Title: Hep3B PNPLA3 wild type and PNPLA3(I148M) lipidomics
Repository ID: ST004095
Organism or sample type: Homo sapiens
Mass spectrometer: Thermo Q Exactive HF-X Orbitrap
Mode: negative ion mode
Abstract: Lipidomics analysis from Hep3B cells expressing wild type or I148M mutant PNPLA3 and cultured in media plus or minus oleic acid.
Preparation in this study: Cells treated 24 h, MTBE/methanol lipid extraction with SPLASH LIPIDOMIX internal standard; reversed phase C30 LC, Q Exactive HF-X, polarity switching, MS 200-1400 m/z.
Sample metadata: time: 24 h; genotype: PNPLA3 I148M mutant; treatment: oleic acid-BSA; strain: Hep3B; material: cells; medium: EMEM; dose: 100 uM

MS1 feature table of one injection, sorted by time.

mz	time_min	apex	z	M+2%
300.0963	9.99	1.1e5	-	-
329.0325	9.99	1.0e5	-	-
430.0691	9.99	3.6e4	-	-
384.9349	10.01	1.2e5	-	-
787.5105	10.01	8.4e4	-	-
874.5612	10.01	7.6e4	-	-
314.1122	10.01	4.7e4	-	-
275.0762	10.01	4.1e4	-	-
712.4925	10.02	3.5e5	1	-
1297.7624	10.02	1.7e5	-	-
804.5762	10.04	2.8e5	1	-
830.5933	10.04	1.4e5	-	-
803.5543	10.04	1.1e5	-	-
232.9862	10.04	8.9e4	-	-
269.2122	10.04	5.8e4	-	-
329.2331	10.04	4.9e4	-	-
821.5746	10.04	4.2e4	-	-
440.4191	10.04	3.8e4	-	-
228.9053	10.05	1.1e5	-	-
232.9309	10.05	9.4e4	-	-
218.8775	10.05	4.3e4	-	-
687.5445	10.05	4.2e4	-	-
868.5317	10.07	1.3e5	-	-
748.4871	10.07	1.3e5	-	-
233.9301	10.07	1.0e5	-	-
927.5222	10.07	9.1e4	1	-
740.5241	10.07	8.7e4	-	-
1110.6936	10.07	8.7e4	-	-
216.8792	10.07	8.3e4	-	-
898.4833	10.07	8.0e4	-	-
529.3897	10.07	7.8e4	1	-
264.9343	10.07	5.8e4	-	-
966.4699	10.07	4.9e4	-	-
876.5004	10.07	4.8e4	-	-
892.4653	10.07	4.5e4	-	-
764.6070	10.07	4.1e4	-	-
936.5201	10.07	4.1e4	-	-
684.5045	10.07	3.7e4	-	-
249.9778	10.08	3.3e5	-	-
299.9189	10.08	3.2e5	-	-
862.5568	10.08	1.4e5	1	-
1298.7670	10.08	1.1e5	-	-
221.8785	10.08	8.7e4	-	-
224.8799	10.08	7.4e4	-	-
730.5477	10.08	6.9e4	1	-
738.5208	10.08	6.2e4	-	-
781.4835	10.08	4.1e4	-	-
204.9398	10.08	3.8e4	-	-
312.1721	10.08	3.8e4	-	-
234.9291	10.08	3.6e4	-	-
830.4957	10.10	1.8e5	-	-
785.5345	10.10	1.5e5	1	-
771.5729	10.10	6.1e4	-	-
310.9308	10.10	5.5e4	-	-
271.2280	10.10	4.6e4	-	-
769.5037	10.11	1.5e5	1	-
744.4970	10.11	8.5e4	-	-
595.3254	10.11	6.6e4	-	-
356.1440	10.11	4.1e4	-	-
326.1874	10.11	3.6e4	-	-
829.5921	10.13	8.5e4	-	-
780.4798	10.13	7.0e4	-	-
619.4664	10.13	6.7e4	-	-
961.5225	10.13	6.2e4	-	-
1139.6640	10.13	5.9e4	-	-
657.4748	10.13	4.6e4	-	-
228.9937	10.13	4.4e4	-	-
398.3717	10.13	4.3e4	-	-
256.9550	10.13	3.9e4	-	-
1204.6427	10.14	2.0e5	1	23
407.1685	10.14	1.4e5	-	-
1109.6954	10.14	1.2e5	-	-
1085.6569	10.14	9.9e4	1	-
901.5430	10.14	8.9e4	-	-
807.5022	10.14	8.0e4	-	-
1063.6905	10.14	7.2e4	-	-
1220.6106	10.14	4.6e4	-	-
426.4034	10.14	4.6e4	-	-
681.6144	10.14	4.3e4	-	-
239.1287	10.14	4.2e4	-	-
719.5358	10.14	4.2e4	-	-
892.5326	10.16	2.7e5	1	-
1058.6404	10.16	1.5e5	1	50
1848.2075	10.16	9.1e4	-	-
1272.6272	10.16	6.7e4	1	-
1152.6262	10.16	6.0e4	1	-
1198.6267	10.16	5.2e4	-	-
482.3352	10.16	5.0e4	-	-
791.6141	10.16	4.1e4	-	-
812.5212	10.16	4.0e4	-	-
629.4432	10.16	4.0e4	-	-
333.0952	10.17	3.8e4	-	-
960.5206	10.19	1.1e5	-	-
878.5770	10.20	5.4e4	-	-
295.2276	10.20	4.3e4	-	-
895.5341	10.22	1.7e5	1	-
871.5343	10.23	2.8e5	1	-
304.9139	10.23	3.6e4	-	-
918.5481	10.25	3.5e5	1	-
986.5356	10.25	1.0e5	-	-
